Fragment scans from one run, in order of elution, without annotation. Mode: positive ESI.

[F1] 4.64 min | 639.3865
639.3802 999
165.0754 251
366.9063 189
292.9265 127
637.3173 123
342.3065 115
545.8168 111
219.1276 107
254.8293 107
360.0595 107
505.7251 107
637.3705 107
510.9460 103
133.0919 99
551.7006 99
338.1215 95
245.0682 90
199.0962 86
324.1856 86
553.1503 86
278.1859 82
505.3530 82
548.7991 82
553.9143 82
291.2279 78
434.0793 78
454.0659 78
547.9689 78

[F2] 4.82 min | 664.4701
664.4767 999
264.0950 589
163.0700 474
154.0900 448
133.9646 410
612.0795 397
524.8167 371
269.1249 359
313.1394 346
323.3106 320
368.8520 320
580.2011 307
611.7733 307
617.2564 307
586.1875 295
346.0843 269
349.1956 256
625.3450 256
662.4178 256
285.0795 243
328.3198 230
342.9909 230
365.1313 230
564.3107 230
537.2449 205
548.2948 205

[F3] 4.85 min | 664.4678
664.4642 999
622.9326 85
233.0788 76
87.0415 69
382.2693 67
452.7580 67
662.3824 60
234.9053 55
435.1375 55
494.4972 51
572.7673 48
602.9671 48
409.0522 46
442.2249 46
619.8762 46
157.9936 44
242.9686 44
337.1062 44
338.1064 44
604.2266 44
289.1085 42
366.1373 42
351.1246 39
532.1144 39
311.2899 37
347.9752 37
352.1289 37
419.1458 37

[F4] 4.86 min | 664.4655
664.4662 999
641.3835 185
337.1033 144
324.0857 139
415.2293 139
365.1441 129
527.3430 118
550.4167 118
571.4690 118
454.2021 103
574.8052 98
622.2892 98
202.9260 93
386.1812 93
544.0902 93
644.2554 93
282.2763 88
380.2378 88
406.8450 88
617.3552 88
648.0632 88

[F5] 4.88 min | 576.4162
576.4139 999
337.1146 182
261.1104 174
338.1098 136
117.0888 132
492.0220 125
224.0920 98
260.0885 98
560.7018 98
409.2845 91
490.1590 91
255.9936 87
502.2487 87
217.1039 83
365.1258 83
513.0401 79
550.0672 79
550.8548 79
383.2539 76
407.0599 76
464.3806 76
495.1897 76
482.3838 68
549.1846 68
390.8381 64
493.0015 64
267.1159 61
366.9983 61

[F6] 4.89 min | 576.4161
576.4153 999
337.1117 344
262.1142 145
367.9969 120
203.0665 96
273.2329 92
172.0369 89
258.9530 82
305.1174 82
333.9130 78
365.1275 78
482.8737 78
511.2851 78
203.0261 74
233.0811 74
124.9934 71
291.1082 71
467.0682 67
391.0813 64
537.0179 64
336.7997 60
337.0771 60
366.2942 57

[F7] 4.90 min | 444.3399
444.3412 999
379.1284 91
429.3719 79
177.1321 76
271.0331 72
427.3015 72
283.0120 69
407.0551 69
440.3245 69
414.7480 66
415.9824 66
333.1176 63
441.8585 63
389.0505 60
338.2571 57
358.1393 57
385.1839 54
442.1581 54
233.0764 50
251.0695 50
390.2833 50

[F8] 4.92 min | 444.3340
444.3345 999
422.7785 116
389.1519 99
213.0766 92
223.0248 92
259.0373 88
398.1495 88
179.0633 85
227.1770 85
268.1647 81
175.9863 78
361.8278 78
338.6676 74
359.2261 71
441.2523 71
408.9965 67
325.1485 64
411.3640 60
385.2534 56

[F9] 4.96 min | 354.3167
331.3012 999
354.3204 394
295.2781 230
313.2901 220
147.0834 200
311.2883 190
185.0056 164
332.3095 164
352.0770 159
131.0827 154
277.2236 154
291.8380 154
156.1412 149
214.2542 149
83.0452 143
75.0168 133
113.0233 133
225.2062 128
127.0871 123
132.0920 123
228.0122 123
117.0675 118
200.9453 118
159.1200 113
226.0118 108
97.0934 102
337.2935 102
351.1080 102

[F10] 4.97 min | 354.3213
331.3039 999
75.0206 208
313.2877 190
349.3196 180
332.3111 176
350.3070 148
147.0752 130
308.8851 130
169.1310 120
111.0528 116
181.1263 116
333.3051 116
105.0233 102
318.1666 102
117.0682 97
285.2634 97
352.3018 97
129.0679 92
78.9947 88
109.0385 88
264.2443 88
131.0895 79
334.3091 79
233.1875 74

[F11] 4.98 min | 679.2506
365.1349 999
337.1027 448
366.1408 232
677.4755 78
338.1045 67

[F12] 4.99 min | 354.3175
331.2982 999
313.2891 377
354.3221 338
332.3087 311
349.3140 167
352.2243 136
81.0641 117
188.0016 113
121.0606 105
139.0883 86
250.1182 82
311.3603 82
333.7025 82
131.0846 78
338.2688 78
251.2755 74
293.2641 74
314.3056 74
313.3213 66

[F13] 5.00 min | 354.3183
354.3162 999
331.3063 879
95.0119 352
97.0968 317
119.0793 302
333.2903 289
319.3218 260
135.0807 253
313.2908 225
85.1050 218
295.2748 204
161.1076 197
332.2993 197
147.0667 176
139.1058 169
251.2695 162
352.2232 155
109.0981 148
206.0398 148
279.1593 148
177.9832 141
314.2896 141
82.9415 134
349.3097 134
293.1665 127
311.0638 127
115.0528 120
217.1951 113

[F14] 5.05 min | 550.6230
550.6247 999
142.9362 211
337.1037 160
511.2775 122
298.3425 101
234.0172 89
547.3872 81
339.1133 65
258.1028 62
314.9875 60
323.0258 60
477.0081 60
193.0937 55
452.3748 53
511.3393 53
521.3964 53
224.0673 50
318.9501 50
226.1384 48
133.9654 46
218.1056 46
267.1488 46
434.9895 46
548.6174 46
404.9789 38
440.8341 38
548.0390 38

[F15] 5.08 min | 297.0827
281.0401 999
109.0615 878
197.1916 818
248.9928 787
265.0273 757
204.9866 726
221.1062 605
268.9739 575
90.9733 545
257.2509 545
284.0356 545
268.9086 484
295.1565 484

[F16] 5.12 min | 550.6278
550.6270 999
337.1105 178
142.9369 146
548.6116 127
338.1129 102
511.2832 95
529.3304 82
432.1059 63
359.0112 58
234.9819 54
352.0989 51
517.2155 49
355.3412 46
365.1327 44
453.3569 41
203.0068 39
412.0916 39
507.0237 36
339.1043 32
454.3361 32
207.9173 31
529.2888 29
251.8579 27
427.8455 27
525.9109 27

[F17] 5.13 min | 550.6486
142.9311 999
337.1020 609
299.3476 578
123.0770 562
541.3485 468
200.8661 421
275.2038 421
280.1407 421
371.1160 390
511.2592 390
549.0212 374
308.9848 359
85.0945 343
399.1499 328
512.2858 312
531.4494 312
99.0385 296
455.3807 296
547.3914 296
338.1243 281
400.0639 281
473.2945 281
340.1862 265
469.3106 265

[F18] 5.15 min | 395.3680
395.3661 999
337.1059 235
145.0982 165
147.1096 84
241.1862 78
255.2112 72
393.1877 72
159.1138 68
173.1261 67
261.2417 64
297.2771 60
137.1275 54
86.0963 49
171.1096 49
213.1671 49
189.1604 48
338.1081 46
161.1330 45
203.1832 45
267.1621 45
117.0635 43
121.0981 43
125.1294 43
187.1458 41
288.2845 41
301.3086 41
109.0958 38
123.1120 38

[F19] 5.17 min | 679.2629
365.1370 999
337.1041 644
366.1416 217
338.1082 151

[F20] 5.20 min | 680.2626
365.1375 999
337.1060 366
366.1389 181
338.1018 103
367.1374 42

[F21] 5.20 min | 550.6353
550.6301 999
548.3939 77
337.1013 65
365.1198 55
548.5043 47
296.3178 42
476.9999 42
503.2946 42
517.7489 42
298.3442 39
405.0070 39
453.3293 39
527.0413 39
307.1508 37
517.2646 37
493.8349 35
548.4460 35
295.8797 33
445.1594 33
445.7775 33
471.2157 33
489.2375 33
511.2911 33
512.2938 33
512.7246 33
160.9466 32
547.5092 30
548.5908 30

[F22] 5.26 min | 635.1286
635.1320 999
633.4539 484
505.3381 163
633.1724 152
157.1175 132
166.1294 122
283.2590 122
195.0966 108
610.9562 105
123.0444 102
269.9616 98
597.3456 95
632.4220 95
207.0128 85
559.4302 85
632.5001 85
392.8828 81
215.1488 78
171.0085 75
303.2685 71
459.1506 68
475.1501 68
589.4275 68
633.3099 68
312.2994 64
491.2115 64
526.4383 64
566.1573 64

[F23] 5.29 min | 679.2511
365.1357 999
337.1044 627
366.1389 209
338.1136 78
365.0838 47
677.4563 45

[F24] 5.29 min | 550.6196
337.1007 999
142.9407 358
223.0624 333
239.1293 333
321.2425 333
365.1476 321
152.0744 308
497.4109 296
174.0297 284
377.2563 271
319.1173 259
337.6595 259
454.7463 247
491.2331 247
492.2354 247
215.9942 234
365.3477 234
398.8744 234
462.2940 234
495.8907 234
524.1652 234
515.2891 222
298.3489 210
456.1905 210
547.4060 210
517.4635 197
535.0482 197

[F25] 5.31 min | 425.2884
425.2884 999
265.2520 142
365.1442 136
112.0676 76
139.1291 67
209.0922 65
397.7507 65
215.1746 62
422.7157 62
423.2165 58
208.1740 56
170.0155 53
237.1100 53
247.2424 53
406.3323 53
366.1377 49
125.9850 45
365.9023 45
377.0153 45
381.3323 42
293.1309 40
249.1458 38
150.0596 36
287.2022 36

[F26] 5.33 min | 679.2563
365.1384 999
337.1046 678
366.1385 334
338.1063 92
367.1368 44

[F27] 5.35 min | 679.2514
365.1352 999
337.1039 529
366.1384 272
338.1069 90
367.1395 71

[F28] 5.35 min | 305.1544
305.1530 999
303.1355 143
267.1182 97
273.1285 81
247.1459 78
227.9785 65
256.8635 65
149.9372 62

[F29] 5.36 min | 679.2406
365.1367 999
337.1048 455
366.1414 280
338.1078 150

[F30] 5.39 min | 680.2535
365.1346 999
337.1066 552
366.1405 215
338.1027 183
367.1431 128

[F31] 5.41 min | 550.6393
379.2158 999
497.7386 999
337.1071 879
338.1111 879
356.0273 799
365.1422 799
547.3351 759
547.4604 759
130.9967 719
211.0272 719
253.1390 719
297.1077 719
321.1403 719
547.2017 719
371.0891 679
475.3779 679
497.2150 679
498.3837 679
471.3629 639
548.0370 639
549.0499 639

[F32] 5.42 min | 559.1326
559.1312 999
357.0633 28
374.1020 20
223.0596 17
225.0562 15
224.0641 12
300.0792 12
99.1067 10
372.0987 9
373.0977 9
275.1496 8
375.0732 8
516.2119 8
274.2391 8
285.0081 8
470.1064 8
517.7720 8
303.0725 7
336.9651 7
358.0677 7
229.2157 7
242.1052 7
407.0392 7
479.4014 7
491.8086 6
541.3874 6
284.2684 6
301.0659 6

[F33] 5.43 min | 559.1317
559.1319 999
225.0570 26
357.0582 18
372.1011 16
337.1068 16
355.0672 16
223.0565 15
373.1030 15
358.0791 14
246.9902 11
327.1525 11
197.0738 10
371.1190 10
493.2118 10
178.9156 10
374.0971 10
299.0767 10
479.3678 10
165.0565 9
225.0922 9
414.3557 9
513.1675 9
283.1147 8
294.1423 8
519.2104 8
263.1790 8
311.1720 8
338.0369 8

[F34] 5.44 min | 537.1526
355.0702 999
371.1014 805
223.0655 511
299.0633 380
285.0104 235
301.0604 187
356.0780 162
372.1054 143
373.1003 127
357.0378 114
296.9442 111
300.0697 108
268.0048 101
338.1619 98
535.3459 98
224.0849 92
478.2333 89
243.0704 86
261.1075 86
471.2028 86
535.2173 86
325.9868 79
535.5196 79
121.0991 76
232.9479 76
431.0915 76
167.0547 70
227.0436 70

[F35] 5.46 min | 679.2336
365.1372 999
337.1045 400
366.1400 219
338.1037 76

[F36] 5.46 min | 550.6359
550.6283 999
365.1236 34
298.3463 32
337.1047 31
470.3676 26
121.1009 24
171.1323 22
435.0493 22
167.1199 20
177.1651 20
353.2090 20
305.1585 19
438.7139 19
548.6249 19
241.1387 16
263.1851 16
339.1434 16
489.2691 16
548.3168 16
223.0623 15
383.1817 15
403.1902 15
513.5061 15
147.0770 14
139.0652 13
497.0739 13

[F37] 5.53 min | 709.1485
365.1322 999
709.1566 558
366.1432 281
337.1074 260
707.1625 132
707.1434 113
233.1702 88
367.1370 88
265.8545 80
406.3056 73
613.3918 73
236.1607 65
157.1210 63
354.7551 63
355.0793 63
166.1274 61
443.2460 61
504.0025 61
672.5088 61
332.2929 59
206.1393 55
224.0608 55
323.1498 55
413.3851 55
92.9490 52
123.1085 52
215.1425 52
252.9105 52

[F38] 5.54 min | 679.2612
365.1356 999
337.1052 526
366.1411 295
338.1115 165

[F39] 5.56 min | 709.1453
365.1382 999
709.1509 431
366.1360 131
338.1107 103
186.1203 92
215.1609 81
173.0810 77
407.0248 73
514.3618 71
145.1005 64
561.3190 62
683.5066 62
699.4497 62
337.1103 60
707.1645 60
372.0962 58
123.0440 56
81.0259 54
331.3065 54
707.5227 54
196.9202 51
367.1392 51
526.9296 51
250.2184 49
437.1662 49
532.2252 47
554.1248 47
555.0521 47

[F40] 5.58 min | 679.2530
365.1353 999
337.1035 534
366.1392 218
338.1063 153

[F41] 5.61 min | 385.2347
385.2382 999
338.3441 298
383.2836 190
287.1270 125
234.8967 119
267.1822 102
326.0343 98
99.0400 95
213.1902 78
131.0525 74
217.1039 74
366.3255 71
295.1540 68
267.1263 64
382.4013 64
196.0594 61
119.9534 58
383.0567 54

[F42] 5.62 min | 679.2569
365.1359 999
337.1058 526
366.1443 131
338.1099 99

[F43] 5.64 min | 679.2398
365.1359 999
337.1055 603
366.1394 310
338.1096 83

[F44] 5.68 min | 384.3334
367.3433 999
368.3401 840
338.3499 749
197.0841 681
324.3325 568
322.9554 522
117.9536 500
241.2346 500
151.1257 477
379.7845 454
301.0952 432
308.0870 432
215.1747 409
347.3267 409
361.8864 409
109.0964 363
254.1437 363

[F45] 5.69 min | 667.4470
667.4545 999
117.0886 258
665.4290 235
283.2634 222
643.5825 195
157.1002 163
380.2559 154
663.5757 154
351.1110 145
664.4559 145
640.9246 140
228.8234 131
644.5874 131
359.0407 127
644.6208 127
99.0788 122
357.0653 122
623.4799 122
663.4984 122
309.2824 118
363.2091 118
664.5551 118
411.1777 109
171.0154 104
389.2465 104
408.2327 104
645.5767 104
236.9889 100

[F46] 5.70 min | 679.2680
365.1374 999
337.1057 610
366.1455 284
338.1093 200
367.1546 97

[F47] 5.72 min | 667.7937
667.7885 999
337.1064 88
665.4341 68
643.5898 63
117.0869 54
429.0845 50
665.5438 41
483.3723 38
664.5672 38
233.1781 36
391.3073 35
99.0754 34
355.0730 34
227.1237 29
108.0814 28
644.5995 28
664.4578 26
665.3523 25
175.1332 24
351.1194 24
87.0371 23
291.2075 22
215.1449 20
313.1989 20
665.5870 19
665.3158 18
413.2095 18
414.2333 18

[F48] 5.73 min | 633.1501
633.1505 999
373.0996 77
357.0687 51
374.1031 46
337.1061 41
361.0129 38
355.0729 36
225.0587 31
285.0107 31
372.0921 30
301.0648 25
223.0681 23
371.1059 23
297.0829 22
224.0605 20
631.4163 20
358.0641 18
87.0396 18
234.1707 17
631.4568 16
298.0770 16
307.2467 16
261.1332 15
253.1044 15
300.0517 15
609.8755 15
431.0897 14
373.0685 14

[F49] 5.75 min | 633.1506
633.1486 999
373.1001 80
357.0654 65
223.0634 37
447.1184 31
356.0663 30
374.0993 27
299.0697 25
372.1059 25
355.0663 23
225.0615 18
375.0926 17
298.0771 15
371.1075 14
358.0726 12
149.0404 12
361.0281 10
227.0381 10
570.1276 9
631.3938 9
301.0546 9
285.0300 8
325.0733 8
429.0976 8
448.1233 8
338.0951 7
619.7552 7
626.0573 7

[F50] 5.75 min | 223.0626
223.0636 999
200.9728 245
207.0326 185
155.9757 134
153.9433 130
142.9645 111
181.0449 111
205.1492 92
214.1043 92
159.9382 88
144.9682 83
152.9861 83
157.9437 83
208.9710 83
185.9700 79
201.9636 79
167.0099 74
171.0090 74
182.9576 74

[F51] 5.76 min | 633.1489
633.1500 999
373.1039 90
297.0849 60
631.4381 53
356.0714 48
337.1179 36
631.3484 36
431.0832 35
545.5057 35
630.3171 33
447.1217 32
322.2790 31
357.0689 31
372.1035 30
499.3063 30
147.1102 29
352.3033 28
165.0598 27
358.0532 27
453.3765 27
631.4047 27
227.0347 26
374.1008 26
594.0551 26
237.1429 24
347.1600 24
349.1292 24
223.0649 23

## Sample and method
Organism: Homo sapiens
Acquired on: maXis
Study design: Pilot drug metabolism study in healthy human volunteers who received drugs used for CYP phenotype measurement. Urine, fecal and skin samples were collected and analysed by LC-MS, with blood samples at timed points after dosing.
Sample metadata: clinical group: healthy; material: skin
Dataset: DrugMetabolism
Tags: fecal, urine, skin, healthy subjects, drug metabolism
